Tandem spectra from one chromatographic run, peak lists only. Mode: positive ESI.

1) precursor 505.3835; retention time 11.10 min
184.8925	62
216.9244	26
242.2809	26
252.8764	23
253.8694	28
269.2769	29
275.1614	28
291.1213	24
311.9341	24
320.8638	20
329.2446	23
362.9210	35
388.8505	43
471.8567	28
503.3270	18
503.5296	23
503.8066	23
505.3892	100

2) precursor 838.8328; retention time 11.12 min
158.9621	16
226.9511	100
283.0851	10
294.9420	10
360.2868	12
361.2470	13
362.9298	26
430.9158	25
459.2955	10
498.9059	14
566.8884	21
586.4680	12
634.8736	12
678.4711	12
702.8652	21
703.8669	15
705.5541	10
836.5436	11

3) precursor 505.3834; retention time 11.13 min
184.8911	82
228.9499	34
252.8766	34
256.2534	35
256.3012	51
270.3158	100
304.2659	50
320.8802	46
322.8512	73
362.9172	37
372.1585	53
389.7039	35
439.1553	66
465.3595	38
487.3997	35
502.3858	42
503.3153	44
505.3776	48

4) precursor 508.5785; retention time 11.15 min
119.0275	4
226.9487	5
254.2852	4
257.2681	4
306.8934	4
340.3560	4
353.1567	4
362.9332	4
371.1661	7
391.2426	5
439.1506	6
441.3013	4
451.8116	5
505.5169	4
505.8156	6
506.5214	6
506.9980	4
508.5823	100

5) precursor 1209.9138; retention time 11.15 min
158.9651	4
279.1904	16
339.2720	6
359.7627	4
360.2504	56
361.2568	8
362.1336	4
362.2608	6
362.9262	4
376.2523	6
430.9147	6
537.9023	4
616.4555	100
616.5853	7
617.4579	45
618.4600	8
719.8701	4
1006.7751	4

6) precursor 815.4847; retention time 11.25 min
159.0647	10
226.9502	46
237.0467	11
242.0741	9
306.1584	10
388.8569	10
447.3149	9
469.2753	18
535.2644	25
535.2978	9
664.5890	9
746.8619	10
747.5005	100
748.5060	21
749.5116	30
769.4874	15
813.4625	11
813.5733	13

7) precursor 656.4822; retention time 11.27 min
196.1007	2
226.9474	5
252.8805	3
294.1622	2
319.8369	2
322.2262	2
358.2322	4
376.1630	2
376.2462	100
376.9470	2
377.2504	18
378.2548	6
385.2891	2
388.8446	4
420.8923	2
520.7764	2
589.4809	3
656.4864	15

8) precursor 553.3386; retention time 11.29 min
132.9854	4
249.9177	3
282.3087	6
294.1958	3
336.9196	4
343.2363	3
352.8978	3
385.1529	4
441.2165	13
442.2141	6
475.2261	5
497.2791	100
497.3658	4
498.1044	3
498.2821	38
499.2824	7
507.5660	3
550.3057	4

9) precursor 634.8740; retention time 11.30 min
135.0938	10
146.0577	10
158.9631	34
226.9501	72
294.9439	15
358.8149	9
362.9265	33
363.1864	9
376.2385	20
376.2858	8
377.2400	10
430.9141	42
438.2343	13
498.9010	16
631.4783	11
632.4380	10
632.4861	100
632.6802	9

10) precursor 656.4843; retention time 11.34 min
107.0938	10
156.1937	9
169.0492	9
178.0869	9
196.1039	8
212.2118	10
219.0998	10
234.1813	13
252.8789	9
360.2477	14
376.2467	100
377.2500	50
456.8521	13
585.3572	9
640.5316	9
653.4644	9
654.4752	26
656.4843	39

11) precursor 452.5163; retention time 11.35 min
118.1196	6
187.0740	14
188.0362	5
188.0662	5
194.1050	7
240.1087	6
243.2834	6
290.9627	5
311.1307	5
337.8495	5
352.8290	8
354.8198	7
385.1766	10
387.2339	7
449.3567	9
450.2018	5
450.3509	6
452.5175	100

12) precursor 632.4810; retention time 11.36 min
158.1124	4
158.9651	11
180.0979	5
183.0076	4
226.9503	41
234.1827	10
294.9381	6
362.9268	31
376.2456	25
377.2503	8
421.2923	5
430.9127	37
431.9164	6
432.9132	4
438.2301	5
498.9042	9
630.4708	8
632.4850	100

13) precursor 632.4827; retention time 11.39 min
158.9627	3
226.9526	16
227.9563	1
234.1822	10
235.1855	2
294.9365	2
326.8710	1
362.9265	18
363.9283	2
376.2433	7
377.2536	2
421.2876	4
422.2964	2
430.9118	12
431.9152	2
498.8981	4
630.4666	2
632.4860	100

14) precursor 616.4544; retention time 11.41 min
156.1384	7
158.1214	19
158.9631	9
226.9552	8
279.1932	15
338.2656	8
360.2502	100
361.2551	33
362.2292	51
362.9330	9
363.2298	11
376.2444	72
377.2427	24
378.2622	9
584.3781	9
614.4113	8
614.4543	20
616.4571	98

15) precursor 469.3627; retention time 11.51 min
54.9069	4
158.9668	4
172.1178	4
226.9495	4
266.9508	5
301.1779	4
352.8915	6
367.3452	4
466.3076	10
466.5348	25
466.8262	5
466.9734	4
467.2255	5
467.2978	7
467.3571	6
467.4629	5
467.5346	16
469.3650	100

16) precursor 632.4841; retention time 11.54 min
226.9534	2
362.9267	3
376.2483	100
377.2505	27
378.2525	4
430.9139	3
632.4886	65

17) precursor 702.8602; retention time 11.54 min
74.8790	9
158.9649	42
206.1202	9
226.9520	53
294.9383	18
362.9314	17
366.2010	18
376.2475	100
376.2904	12
377.2488	48
378.2567	21
422.2850	33
423.2978	12
430.9155	54
498.9043	27
566.8918	12
632.4877	47
633.4882	42

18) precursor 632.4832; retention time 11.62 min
140.1077	15
158.9645	15
179.1644	6
196.0902	10
226.9520	37
228.9570	10
345.2469	6
359.2278	7
362.9292	24
363.9384	14
376.2478	100
377.2520	39
378.2577	10
407.2769	16
430.9173	32
498.9026	20
629.5156	7
632.4866	66

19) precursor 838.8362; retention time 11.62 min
158.9658	22
226.9519	100
227.9643	16
337.1516	11
362.9316	13
430.9114	22
438.9516	11
498.9089	13
499.8954	10
566.8918	37
634.8798	26
702.8688	22
703.8755	14
704.8819	19
706.6385	14
719.5302	12
770.8690	20
833.0283	11

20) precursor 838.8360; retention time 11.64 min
158.9634	17
226.9514	100
294.9397	25
430.9092	36
472.8952	14
527.7530	11
566.8865	29
567.8826	13
634.8749	28
636.4210	16
702.8634	37
702.9561	10
703.8594	12
706.6420	11
770.8524	11
771.8464	13
775.5895	12
836.6261	14

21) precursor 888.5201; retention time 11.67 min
184.9256	6
226.9503	17
238.8996	7
280.1915	8
354.2612	12
361.2457	6
362.9319	10
364.9929	7
398.2354	7
439.3065	6
535.2684	100
536.2686	43
537.2737	6
632.4578	7
804.3831	7
885.2448	6
885.5893	7
888.5236	19

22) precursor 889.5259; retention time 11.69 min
158.9654	11
168.0455	11
173.0776	10
226.9494	25
261.1214	10
294.9478	11
354.2623	12
360.2491	9
362.9276	23
370.9489	9
430.9115	10
524.8743	10
535.2665	100
536.2705	42
537.2693	12
813.6221	9
885.7099	10
889.5236	25

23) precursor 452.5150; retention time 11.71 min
172.1047	9
178.9890	5
187.0370	7
212.2440	7
226.9454	14
228.2657	7
350.8093	8
371.1630	9
383.1761	7
390.3664	7
449.3391	6
450.4852	7
452.5141	100

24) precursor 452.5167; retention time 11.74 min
133.9857	5
144.9823	6
158.9691	5
187.0368	7
190.9863	9
226.9532	8
227.9602	5
228.2665	5
242.2808	5
259.0199	5
300.3210	5
324.3657	5
355.2911	5
381.2990	7
385.3109	5
427.7670	6
450.3730	8
452.5194	100

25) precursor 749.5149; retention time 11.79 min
136.1089	10
158.9656	9
226.9518	14
336.2386	7
430.9570	7
447.9061	7
469.2797	11
470.2867	9
521.3073	14
654.3231	7
693.3555	8
695.3583	10
709.3807	100
710.3848	69
711.3829	55
712.3818	24
747.5627	7
749.5191	78

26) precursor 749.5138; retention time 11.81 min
127.0427	4
226.9552	5
285.2532	5
362.9290	5
449.1509	4
469.2756	8
521.3095	5
655.3157	4
693.3494	8
695.3469	4
709.3811	100
710.3865	41
711.0180	4
711.3804	52
712.3809	23
713.3890	4
746.8461	7
749.5222	31

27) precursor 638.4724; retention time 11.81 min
125.0874	13
140.1085	25
158.1162	49
158.9649	16
226.9531	32
336.9247	15
338.2678	22
360.2501	60
361.2509	19
362.9264	36
376.2467	23
377.2480	20
378.2531	38
379.2667	31
430.9132	33
431.9119	16
574.4966	14
638.4767	100

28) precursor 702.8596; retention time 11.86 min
158.9634	28
226.9535	100
289.1039	11
290.0973	10
294.9364	9
345.1658	14
361.1332	9
362.9301	31
376.2491	42
377.2522	17
401.2410	16
430.9167	84
431.9114	17
498.9027	29
542.7686	10
566.8707	10
567.8974	13
619.3010	13

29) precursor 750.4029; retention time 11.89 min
693.3538	3
695.3594	2
709.3859	100
710.3885	50
711.3845	60
712.3870	21
713.3918	4
750.4053	2

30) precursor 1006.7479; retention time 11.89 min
102.1075	9
158.9627	12
226.9510	100
299.9822	10
320.2308	10
362.9299	17
375.1973	10
376.2428	9
430.9186	17
537.9103	9
566.8962	11
662.8288	9
702.8723	12
902.2789	9
902.3447	9
908.8433	10
1003.2607	10
1006.7436	9

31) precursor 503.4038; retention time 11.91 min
90.9839	10
184.8818	14
226.9532	21
227.9485	7
247.1006	8
272.9674	8
301.1671	8
369.1779	10
371.1653	10
414.7816	9
437.1483	9
461.4571	10
500.5223	23
501.2998	10
501.3458	14
501.4157	8
501.5258	8
503.4037	100

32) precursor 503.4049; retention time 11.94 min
200.9486	3
219.1016	4
226.9530	12
228.9622	3
279.2301	3
302.1652	4
311.3152	4
320.8615	6
322.8543	3
363.9297	3
373.1684	4
388.8535	3
437.1492	5
500.3629	3
500.5216	5
500.7770	3
501.3472	8
503.4053	100

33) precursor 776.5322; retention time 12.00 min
147.1192	13
148.1247	14
226.9490	28
284.9247	12
360.9578	14
417.0164	31
418.0325	13
430.9096	14
473.0752	37
474.0730	12
495.5696	14
497.3101	45
498.3163	20
519.2909	25
773.3547	44
773.5912	13
774.3629	37
776.5370	100

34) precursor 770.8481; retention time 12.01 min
158.9622	20
226.9541	100
227.9582	9
335.2630	12
360.9476	9
362.9283	18
417.0194	17
418.0163	10
430.9157	36
430.9976	10
473.0735	39
497.3074	26
498.9043	34
499.8845	9
519.2923	30
566.8871	22
634.8735	12
702.8621	11

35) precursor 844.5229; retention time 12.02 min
226.9471	14
242.9343	10
272.9678	9
362.9268	13
429.2103	10
430.9108	10
472.8097	10
497.3154	19
498.3090	9
519.2874	22
520.2953	10
612.3724	13
775.5344	100
775.8074	9
776.5366	61
777.5424	25
799.5486	10
838.8388	10

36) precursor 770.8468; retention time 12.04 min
147.1156	16
158.9635	44
185.0453	16
226.9493	100
294.9386	14
313.2732	17
346.1815	12
362.9223	41
402.2251	16
417.0219	28
430.9111	55
473.0704	43
497.3063	51
498.9008	82
519.2943	13
520.2877	16
566.8929	34
770.8442	23

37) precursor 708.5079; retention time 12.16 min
226.9563	11
302.2926	9
383.1354	11
406.0748	10
439.2046	33
439.2531	12
471.1991	9
495.2661	93
496.2755	36
551.3312	61
552.3364	22
607.3970	30
608.4031	22
663.4560	93
664.4558	39
705.4402	14
705.4869	19
708.5128	100

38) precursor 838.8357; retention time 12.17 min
133.0737	11
153.0611	10
158.9667	16
172.1355	9
178.1115	11
226.9543	100
227.9679	10
294.9398	13
362.9328	15
430.9166	49
431.9284	12
498.9060	17
566.4886	10
566.8921	41
567.8942	10
634.8856	26
637.4351	13
702.8679	48

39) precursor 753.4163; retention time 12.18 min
158.9667	11
226.9525	16
243.9430	7
430.9270	10
685.4376	100
686.4488	40
687.4456	8
693.3583	7
695.3508	6
702.8713	7
709.3837	80
710.3797	29
711.3886	52
712.3841	27
713.3868	10
726.4572	7
749.5096	10
750.4921	6

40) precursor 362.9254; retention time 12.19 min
114.1308	5
135.0531	5
158.8495	5
158.9656	50
159.9828	4
160.9722	7
188.1514	5
190.8996	4
226.9519	100
227.0010	7
228.9634	5
294.1671	5
303.1614	5
319.0594	4
346.6505	5
360.2455	16
361.1649	11
361.2556	12

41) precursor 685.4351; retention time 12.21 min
685.4371	100

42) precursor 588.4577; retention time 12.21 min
140.1070	38
141.1101	10
158.1181	63
159.1207	12
160.1255	9
163.1443	7
180.0965	13
181.1594	7
225.0580	7
324.2838	9
338.2683	14
360.2513	68
361.2480	23
362.2621	11
378.2563	9
379.2531	8
430.9267	8
588.4590	100

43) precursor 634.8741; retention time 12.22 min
140.1135	9
158.9642	52
225.0759	9
226.9527	82
294.9419	16
348.2515	10
360.2472	16
362.9261	100
363.9413	16
364.9377	9
376.2484	34
378.2542	13
395.2127	8
421.2925	9
430.9140	37
498.9022	11
567.8787	11
632.4915	12

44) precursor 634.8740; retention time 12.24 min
108.0806	11
117.0770	10
158.9653	47
180.1031	11
217.0453	11
226.9524	100
360.2543	29
361.2564	13
362.9272	69
376.2438	36
377.2510	19
377.2877	10
430.9157	43
498.9121	13
533.5126	10
631.4465	10
632.4973	27
634.8809	15

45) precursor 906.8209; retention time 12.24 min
218.9200	7
226.9523	100
227.9557	11
228.9519	8
249.1571	7
253.0717	8
362.9313	20
430.9150	8
498.9019	9
634.8826	16
702.8749	14
770.8523	13
775.5635	7
837.5424	8
838.8530	9
886.5763	8
903.5695	16
904.5615	18

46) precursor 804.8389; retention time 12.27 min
100.1120	8
146.1176	100
147.1230	27
158.9652	15
226.9531	64
264.2626	8
362.9282	25
430.9146	11
450.1396	8
498.9022	11
566.8883	10
595.8353	8
634.8848	10
692.9589	8
702.8791	20
761.2655	8
784.3482	9
801.8865	8

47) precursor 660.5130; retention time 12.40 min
140.1086	7
141.1140	7
158.9689	7
221.1218	8
234.2018	7
337.2561	7
358.2478	9
360.2484	20
362.9270	13
376.2448	100
377.2502	24
491.3362	7
547.2661	6
591.4578	7
657.4261	11
657.4994	6
657.5828	6
660.5170	32

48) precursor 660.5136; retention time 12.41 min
122.0909	4
158.1166	5
159.9704	4
196.0965	5
215.9052	5
226.9487	10
254.2846	4
360.2485	6
376.2451	100
377.2496	45
378.2568	6
413.2819	4
456.8473	6
510.5558	4
525.3677	4
658.5684	5
658.6125	13
660.5150	71

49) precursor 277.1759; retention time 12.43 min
140.9622	7
169.9705	8
171.9666	6
181.9577	6
194.0031	5
214.0139	5
236.0498	5
238.0507	4
239.1335	6
254.0603	21
256.0537	4
262.8805	6
275.0780	7
275.1363	13
275.2232	5
277.1750	100

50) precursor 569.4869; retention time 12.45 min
158.9633	23
226.9511	100
227.9570	6
228.9575	7
291.1935	28
292.1953	6
294.9399	8
295.9401	5
362.9256	52
363.9315	8
430.9113	31
432.9144	6
498.8938	5
498.9242	6
533.3690	5
566.6206	7
567.4401	7
569.4901	98

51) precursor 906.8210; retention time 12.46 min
158.9645	15
226.9518	100
294.9358	15
362.9251	34
430.9099	18
462.2353	10
493.2549	11
498.8977	11
520.2523	24
548.2810	22
566.8894	39
606.2861	16
634.8712	12
677.3266	12
770.8571	14
838.8437	11
903.5643	22
904.5636	30

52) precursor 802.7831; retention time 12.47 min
136.1157	15
137.1094	7
146.1156	7
158.9670	18
211.1998	11
226.9098	9
226.9498	100
227.9511	16
292.8527	8
355.1339	7
362.9279	12
430.9160	15
446.8580	9
498.8972	15
526.2818	9
566.8892	10
634.9076	15
799.6958	10

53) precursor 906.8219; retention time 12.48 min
226.9521	100
294.9417	12
362.9248	23
430.9191	16
498.9035	11
519.2385	10
520.2474	13
533.2750	7
566.8866	18
634.8759	28
636.8862	7
702.8691	31
703.8654	8
770.8513	43
771.8638	11
838.8340	14
903.5680	24
904.5685	15

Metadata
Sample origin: Cyanobacteria
MS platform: maXis
Preparation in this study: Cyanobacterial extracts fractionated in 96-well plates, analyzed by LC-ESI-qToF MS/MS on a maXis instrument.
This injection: method: LC-ESI-qToF MS/MS, maXis
Dataset: Cyanobacteria
Accession: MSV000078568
